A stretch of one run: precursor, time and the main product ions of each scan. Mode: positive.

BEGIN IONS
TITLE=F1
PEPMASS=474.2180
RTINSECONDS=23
132.102 100
86.097 45
145.050 11
163.058 8
133.104 8
127.041 4
END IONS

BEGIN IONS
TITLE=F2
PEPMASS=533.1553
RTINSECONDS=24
362.097 100
272.065 48
353.091 47
191.038 37
200.043 23
263.060 19
281.070 19
182.034 18
321.051 13
279.038 13
344.085 12
261.028 10
381.071 6
363.102 5
323.082 5
242.054 5
332.086 4
363.060 4
354.098 4
END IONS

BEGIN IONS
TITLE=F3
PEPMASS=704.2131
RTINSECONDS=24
365.105 100
362.097 33
163.061 14
353.091 7
366.110 7
325.113 6
145.050 5
272.066 3
END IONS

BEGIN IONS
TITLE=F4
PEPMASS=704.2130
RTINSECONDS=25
365.105 100
362.097 34
163.060 14
366.109 7
325.113 7
145.050 5
353.091 5
281.070 3
END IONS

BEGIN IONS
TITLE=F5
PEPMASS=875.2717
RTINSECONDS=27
362.097 100
533.154 11
363.100 7
533.654 4
353.091 4
END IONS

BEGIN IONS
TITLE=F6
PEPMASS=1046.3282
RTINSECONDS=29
362.097 100
533.156 33
365.106 16
533.657 16
325.114 8
343.124 7
163.061 6
534.156 6
363.096 5
END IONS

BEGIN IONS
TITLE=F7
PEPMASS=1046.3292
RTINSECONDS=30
362.097 100
533.154 41
365.105 24
533.656 21
325.115 10
163.060 9
363.098 7
534.161 6
343.124 4
534.663 3
END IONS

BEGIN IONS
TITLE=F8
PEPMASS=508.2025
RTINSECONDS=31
120.081 100
166.086 49
365.102 18
167.091 8
121.083 7
149.061 5
131.052 5
145.047 4
163.057 3
362.100 3
261.032 3
END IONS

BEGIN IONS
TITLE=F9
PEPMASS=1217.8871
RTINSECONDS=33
362.097 100
533.153 73
533.654 41
365.106 17
343.123 14
363.102 11
534.158 11
704.218 10
876.300 10
325.109 9
366.133 6
163.058 5
534.651 4
704.711 4
360.150 4
707.219 3
705.717 3
END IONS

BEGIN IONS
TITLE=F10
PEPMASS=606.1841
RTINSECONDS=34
362.098 100
435.123 43
272.066 24
353.088 19
264.071 16
191.038 15
200.042 13
354.098 9
365.112 8
363.104 7
262.082 7
182.031 7
273.064 7
321.043 7
281.079 6
228.061 6
436.132 5
265.071 5
406.146 5
138.023 5
274.072 5
363.064 5
344.084 4
426.160 4
357.087 4
152.035 4
260.140 3
279.032 3
423.074 3
265.144 3
332.075 3
336.070 3
279.054 3
291.035 3
END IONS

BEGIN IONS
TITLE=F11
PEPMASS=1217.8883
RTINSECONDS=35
362.096 100
533.155 78
533.657 36
365.107 20
534.165 11
704.207 9
363.097 9
343.124 7
704.724 7
360.147 6
876.302 6
163.060 5
535.154 4
364.093 4
366.108 4
707.210 4
325.111 3
326.116 3
705.212 3
END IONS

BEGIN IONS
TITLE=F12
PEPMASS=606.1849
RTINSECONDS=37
362.095 100
435.129 45
353.092 43
264.065 32
191.041 26
272.065 25
200.043 15
263.064 15
365.112 14
281.066 14
321.047 11
364.091 8
221.050 8
354.109 8
355.092 8
262.033 7
155.027 7
220.118 6
202.039 6
405.084 6
323.084 6
332.099 5
279.040 5
347.097 5
282.064 5
363.062 5
182.993 5
265.072 5
388.115 5
127.039 5
255.043 4
328.105 4
242.054 4
303.063 4
END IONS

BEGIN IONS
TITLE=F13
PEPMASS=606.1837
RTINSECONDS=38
362.095 100
353.090 30
272.066 26
435.123 25
344.085 23
264.068 22
273.082 16
281.070 15
261.024 13
329.032 13
346.110 11
279.033 9
254.047 9
344.142 9
209.049 8
363.090 8
263.063 8
191.038 8
524.044 8
291.044 8
127.037 7
324.062 7
365.107 7
345.082 7
363.003 7
388.125 7
354.095 6
407.127 6
437.118 6
321.053 6
200.042 6
205.031 6
357.147 6
155.025 6
362.182 6
243.058 6
END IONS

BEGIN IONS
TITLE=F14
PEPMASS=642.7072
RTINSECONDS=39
362.095 100
365.103 23
321.049 20
353.092 16
281.076 14
363.099 14
261.030 13
272.061 12
381.066 9
220.157 8
274.093 7
293.077 7
182.033 7
279.036 7
354.098 6
560.220 5
430.097 5
364.096 5
177.008 5
344.974 5
END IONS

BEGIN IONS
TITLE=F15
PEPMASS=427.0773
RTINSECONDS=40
279.039 100
261.027 65
158.996 34
219.013 31
170.994 24
177.007 24
321.051 17
262.026 12
201.007 12
207.018 11
85.027 11
194.995 9
195.018 9
280.051 9
189.010 9
237.030 9
161.026 8
231.015 8
140.987 8
98.979 8
367.066 8
143.080 8
145.046 7
182.040 7
153.008 7
256.027 7
203.020 7
382.080 7
185.028 7
158.019 7
187.048 7
297.045 6
263.269 6
185.818 6
188.808 5
191.043 5
END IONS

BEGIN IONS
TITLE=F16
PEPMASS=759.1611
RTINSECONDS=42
483.103 100
603.143 80
417.045 71
321.049 67
435.055 45
279.037 39
261.028 39
436.062 29
365.100 28
437.051 19
604.161 16
322.050 14
418.046 13
419.037 10
484.103 10
485.107 9
357.049 9
393.073 9
442.137 8
595.950 8
303.019 8
603.470 7
435.148 7
637.638 7
439.073 7
408.963 7
590.041 7
281.046 6
323.048 6
357.200 6
333.025 6
487.981 6
564.106 6
607.408 5
END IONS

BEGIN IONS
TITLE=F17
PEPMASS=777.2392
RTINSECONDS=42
362.098 100
435.126 63
397.045 33
277.000 31
433.018 19
365.104 16
363.094 16
337.015 15
272.064 11
436.127 10
619.104 10
345.007 9
434.024 9
436.018 9
278.005 8
398.061 8
364.089 8
265.065 8
351.092 7
321.044 7
328.044 7
505.112 7
269.016 7
435.071 7
169.969 6
524.021 6
417.050 6
603.129 6
388.056 6
438.063 6
381.069 6
281.009 5
415.049 5
432.066 5
437.133 5
609.213 5
END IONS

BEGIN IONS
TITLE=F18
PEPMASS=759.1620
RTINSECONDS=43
483.101 100
279.037 47
417.044 45
435.062 39
321.049 38
603.138 35
261.030 18
484.102 14
437.062 11
543.125 11
604.140 9
436.056 9
419.044 9
262.040 8
356.977 8
245.068 8
318.000 7
441.089 7
281.062 7
221.017 6
333.049 6
365.106 6
385.107 6
395.031 6
281.038 6
465.914 6
349.008 6
436.158 6
281.001 5
425.993 5
482.919 5
469.217 5
359.048 5
367.031 5
244.058 5
542.499 5
END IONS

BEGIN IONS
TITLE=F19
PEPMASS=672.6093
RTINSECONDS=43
362.095 100
353.092 58
344.088 36
321.047 29
191.038 28
363.103 18
200.043 17
182.035 15
281.072 14
279.043 13
272.065 13
363.054 9
354.099 8
426.104 8
255.071 7
483.109 7
365.107 7
322.073 7
362.154 7
447.517 7
201.050 6
424.004 6
334.122 6
261.026 6
261.093 6
273.075 6
242.051 5
267.987 5
624.998 5
394.070 5
296.056 5
449.995 5
263.057 5
558.031 5
622.056 5
322.045 5
END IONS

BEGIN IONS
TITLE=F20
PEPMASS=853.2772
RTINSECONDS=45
511.164 100
365.112 25
512.162 22
204.088 11
138.057 10
186.074 7
435.059 6
168.075 6
524.981 5
509.238 5
502.548 5
280.054 5
435.144 5
624.111 5
445.084 5
366.147 5
205.089 4
421.007 4
362.089 4
395.078 4
489.057 4
489.556 4
512.097 4
513.130 4
384.155 4
513.175 4
321.061 4
606.947 4
415.043 4
187.074 3
447.022 3
556.789 3
508.654 3
614.036 3
796.022 3
END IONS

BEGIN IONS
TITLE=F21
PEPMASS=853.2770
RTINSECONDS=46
511.164 100
365.104 21
512.172 20
186.077 11
366.141 9
204.087 9
261.031 8
413.667 8
429.012 8
422.057 8
587.039 7
362.095 7
744.066 7
512.128 6
372.083 6
556.069 6
603.157 6
492.525 6
513.534 6
483.102 6
513.184 6
808.003 6
561.143 5
562.091 5
517.092 5
479.076 5
309.115 5
138.051 5
481.082 5
560.039 5
616.910 5
END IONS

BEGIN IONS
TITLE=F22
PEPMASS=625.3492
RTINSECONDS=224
622.030 100
623.034 32
540.005 12
477.993 6
393.972 4
558.021 4
475.995 3
END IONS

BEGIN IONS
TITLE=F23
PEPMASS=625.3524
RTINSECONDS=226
622.030 100
623.033 29
540.009 13
477.992 5
558.015 4
393.972 3
END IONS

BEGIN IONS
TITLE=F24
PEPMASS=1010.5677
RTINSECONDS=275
169.134 100
396.225 91
280.165 66
509.309 60
325.187 59
622.391 58
197.126 53
572.829 52
862.474 50
572.327 48
205.118 48
426.232 46
298.179 41
729.403 36
183.151 34
448.234 34
211.144 33
268.164 29
730.401 28
143.117 27
854.418 27
230.116 24
136.076 24
553.811 23
282.180 23
252.109 23
691.354 22
408.225 22
415.254 22
397.226 21
464.221 20
740.369 20
863.471 20
933.519 19
939.539 18
623.398 18
END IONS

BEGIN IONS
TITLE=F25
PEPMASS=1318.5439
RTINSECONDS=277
1143.653 100
862.474 76
226.117 61
453.244 51
468.260 50
300.172 49
1144.656 48
572.830 48
785.445 48
354.177 46
426.231 45
197.128 44
369.190 43
784.939 41
956.068 39
387.202 36
486.275 33
408.224 32
955.562 29
572.329 28
552.315 27
396.224 27
205.120 26
298.175 25
272.174 24
906.546 23
686.874 23
1145.666 22
1148.684 22
666.353 22
458.271 22
785.945 21
857.009 21
682.875 20
169.132 20
427.232 19
END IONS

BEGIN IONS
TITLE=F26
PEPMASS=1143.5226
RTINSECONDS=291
226.119 100
436.254 53
624.370 50
323.171 50
183.149 46
1051.588 39
354.181 38
355.230 33
327.160 32
198.124 29
862.484 28
1052.598 27
552.314 25
511.285 24
697.373 23
169.133 22
211.145 22
533.306 21
230.115 21
415.253 20
922.485 20
211.177 20
101.073 20
625.376 19
659.366 19
408.251 19
226.161 18
227.174 18
212.145 18
310.156 18
397.232 18
639.843 17
933.507 17
1060.625 17
438.302 16
422.238 16
END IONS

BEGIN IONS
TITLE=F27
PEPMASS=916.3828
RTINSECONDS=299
226.118 100
183.148 65
211.146 54
323.172 39
354.177 36
624.369 35
129.101 32
110.070 27
169.135 25
507.222 22
862.477 22
227.123 22
448.229 21
729.427 21
598.309 20
625.376 19
200.140 19
453.242 18
511.290 18
327.167 17
198.126 17
436.254 17
260.105 16
212.143 15
533.313 15
325.189 15
324.177 14
245.138 14
484.249 14
242.147 14
86.096 14
339.201 13
408.260 13
873.551 13
298.136 13
309.157 12
END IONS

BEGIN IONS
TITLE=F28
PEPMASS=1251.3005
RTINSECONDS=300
438.236 100
439.239 34
226.118 27
323.171 21
436.255 20
440.239 16
1059.609 16
341.180 14
1060.630 13
624.367 13
339.199 12
327.167 11
598.299 9
1189.919 9
946.539 8
183.147 8
408.260 8
511.284 7
422.234 7
625.369 7
1061.634 6
470.252 6
894.501 6
947.539 6
437.277 6
1190.175 5
1242.683 5
325.182 5
325.217 5
834.515 5
198.122 5
697.373 5
211.145 5
356.194 5
551.312 5
606.365 5
END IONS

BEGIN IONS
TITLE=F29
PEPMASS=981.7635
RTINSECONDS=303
226.119 100
211.143 75
183.150 48
323.170 46
436.256 36
197.132 27
354.174 27
507.222 26
198.124 25
327.167 25
624.367 25
422.241 23
511.285 23
129.103 22
212.150 19
946.538 19
339.201 18
252.107 17
355.183 17
227.116 17
226.150 17
309.155 16
622.386 16
434.263 14
598.308 14
470.230 14
215.141 14
324.226 13
282.182 13
583.853 13
697.361 13
448.231 13
130.109 13
784.953 13
356.189 13
470.262 13
END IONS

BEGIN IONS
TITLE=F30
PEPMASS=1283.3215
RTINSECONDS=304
226.118 100
436.256 60
211.144 44
323.171 43
183.149 42
624.370 26
640.378 25
511.288 23
598.304 21
1059.617 21
327.166 19
470.244 19
640.884 18
1016.078 18
226.152 17
893.491 16
1060.623 16
437.261 15
339.208 15
487.267 14
893.988 14
507.225 14
946.529 13
440.253 13
753.450 12
198.126 12
452.281 12
408.257 11
453.245 11
227.122 11
484.784 11
697.370 11
466.244 11
641.385 11
905.485 10
260.108 10
END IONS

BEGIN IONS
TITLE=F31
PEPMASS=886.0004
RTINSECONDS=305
226.118 100
323.169 28
183.149 28
341.183 27
436.253 23
211.146 23
227.120 22
327.165 17
640.389 17
198.125 15
753.445 15
507.230 14
624.367 14
511.288 13
484.791 12
115.088 12
110.073 11
339.202 11
217.133 10
324.159 10
444.238 9
754.441 9
697.370 9
574.831 9
129.104 9
181.098 9
212.139 9
440.246 8
342.190 8
470.243 8
598.302 8
881.536 8
260.108 8
485.287 8
159.094 7
452.281 7
END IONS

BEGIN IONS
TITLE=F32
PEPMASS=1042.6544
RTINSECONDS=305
226.117 100
211.145 50
183.150 47
323.172 29
598.306 28
453.243 27
354.182 25
440.253 24
388.166 23
198.123 22
624.370 21
596.384 21
511.295 20
625.368 19
527.317 17
325.189 17
640.389 17
110.070 17
227.119 16
309.153 16
436.259 16
508.237 16
599.303 16
448.225 15
197.126 15
186.077 15
905.485 14
324.181 14
552.308 14
507.217 14
257.119 13
929.511 13
327.163 13
211.115 13
464.220 13
834.501 13
END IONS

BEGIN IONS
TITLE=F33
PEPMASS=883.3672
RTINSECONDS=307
226.118 100
183.150 41
211.143 27
323.171 23
436.254 23
198.122 22
640.379 21
110.069 17
624.367 16
507.219 16
753.442 15
116.071 15
341.183 15
339.204 13
444.239 13
470.236 12
598.306 12
466.245 12
342.192 11
327.170 11
240.097 11
511.281 11
101.070 10
227.122 10
421.279 10
806.417 10
640.878 10
227.101 9
626.390 9
533.314 9
762.438 9
84.045 9
534.359 9
565.301 9
697.367 9
199.114 8
END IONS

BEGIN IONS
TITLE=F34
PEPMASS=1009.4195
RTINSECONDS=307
226.118 100
183.150 40
323.172 32
211.145 29
527.319 28
341.182 25
598.309 22
227.121 21
511.284 19
624.366 19
242.150 17
129.102 17
309.154 17
697.370 15
198.126 15
327.166 15
342.186 15
436.256 14
533.305 13
268.129 13
640.869 13
415.251 12
721.424 12
946.534 12
354.186 12
640.376 12
110.070 11
437.264 11
905.483 11
470.244 11
507.227 11
662.418 10
698.377 10
512.297 10
321.193 10
947.521 10
END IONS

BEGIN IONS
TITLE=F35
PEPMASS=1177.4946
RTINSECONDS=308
226.117 100
341.183 67
436.262 38
511.282 37
323.171 28
211.144 28
624.372 27
905.488 26
183.150 24
470.244 21
1060.610 18
271.146 17
946.547 17
198.125 16
1016.077 16
217.134 16
698.371 16
1059.619 14
906.491 14
697.362 13
227.122 13
444.232 12
862.481 12
507.218 12
887.473 12
640.379 12
197.126 11
955.529 11
327.162 11
342.189 11
185.093 11
452.279 11
894.482 11
955.790 11
453.248 10
836.527 10
END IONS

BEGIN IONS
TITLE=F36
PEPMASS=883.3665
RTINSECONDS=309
226.118 100
211.142 62
198.125 34
183.149 30
323.171 29
640.373 25
507.222 23
341.183 22
408.255 22
227.122 21
309.162 19
533.302 19
342.179 18
640.883 17
436.259 16
324.174 16
584.342 15
470.241 15
339.201 14
598.304 14
84.050 13
697.350 13
110.070 13
101.072 12
181.093 12
212.137 12
770.472 12
493.270 11
169.133 11
453.243 11
115.085 11
483.297 11
624.378 10
327.167 10
388.166 10
130.060 10
END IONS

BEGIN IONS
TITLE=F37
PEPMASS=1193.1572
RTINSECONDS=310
226.118 100
458.257 71
436.255 57
381.216 26
268.132 26
1060.618 24
697.358 22
227.121 21
399.224 21
371.228 21
459.266 19
183.153 19
327.174 19
339.202 17
286.138 15
323.174 15
893.509 15
185.091 15
110.072 13
1017.580 13
211.142 13
668.384 13
157.099 13
371.137 12
511.285 12
1059.601 12
599.311 12
624.372 12
1060.271 12
1143.636 11
388.165 11
598.306 11
382.215 11
309.157 11
507.223 11
434.240 11
END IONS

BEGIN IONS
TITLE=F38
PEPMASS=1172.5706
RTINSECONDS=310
226.118 100
183.148 43
598.299 39
211.143 35
640.373 35
436.257 33
511.281 32
640.879 30
327.163 29
354.179 29
323.173 28
624.371 27
226.152 25
227.120 25
184.147 24
110.072 23
487.268 23
396.225 21
697.361 21
1143.646 20
260.107 18
422.242 18
1132.608 18
198.123 17
339.214 17
873.571 17
342.180 17
197.125 16
533.295 16
626.380 16
572.827 16
893.497 15
169.130 15
1059.620 15
325.224 15
946.536 15
END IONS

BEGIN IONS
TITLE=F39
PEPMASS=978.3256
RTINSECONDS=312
226.118 100
183.149 59
211.145 49
203.120 39
215.142 36
527.325 32
946.530 27
453.243 26
511.294 26
198.125 24
354.176 24
323.169 24
436.252 22
598.304 21
159.092 21
309.155 20
325.188 20
550.337 18
339.202 18
295.178 17
467.268 17
507.228 17
286.138 16
397.238 15
697.362 15
226.151 15
257.130 15
155.120 15
243.110 14
228.139 14
340.213 14
717.417 14
552.316 14
624.382 14
245.132 14
378.198 14
END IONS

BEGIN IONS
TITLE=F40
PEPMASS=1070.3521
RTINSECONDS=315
226.120 100
211.144 79
327.169 41
624.377 36
183.149 35
280.165 31
511.293 30
309.157 28
436.250 28
697.366 27
226.153 25
946.542 24
323.173 24
598.305 23
507.221 23
354.174 22
640.381 21
243.146 20
257.126 19
533.314 19
422.235 19
1059.621 19
626.382 18
205.115 18
1060.618 18
215.137 17
453.251 17
641.382 17
862.480 17
181.100 16
110.070 16
388.169 16
448.231 15
129.104 15
527.322 15
905.490 15
END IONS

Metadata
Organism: Homo sapiens
MS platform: maXis
Material: breast milk
Extract: methanol-water (4:1)
Method: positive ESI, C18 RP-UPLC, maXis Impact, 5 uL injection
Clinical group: healthy
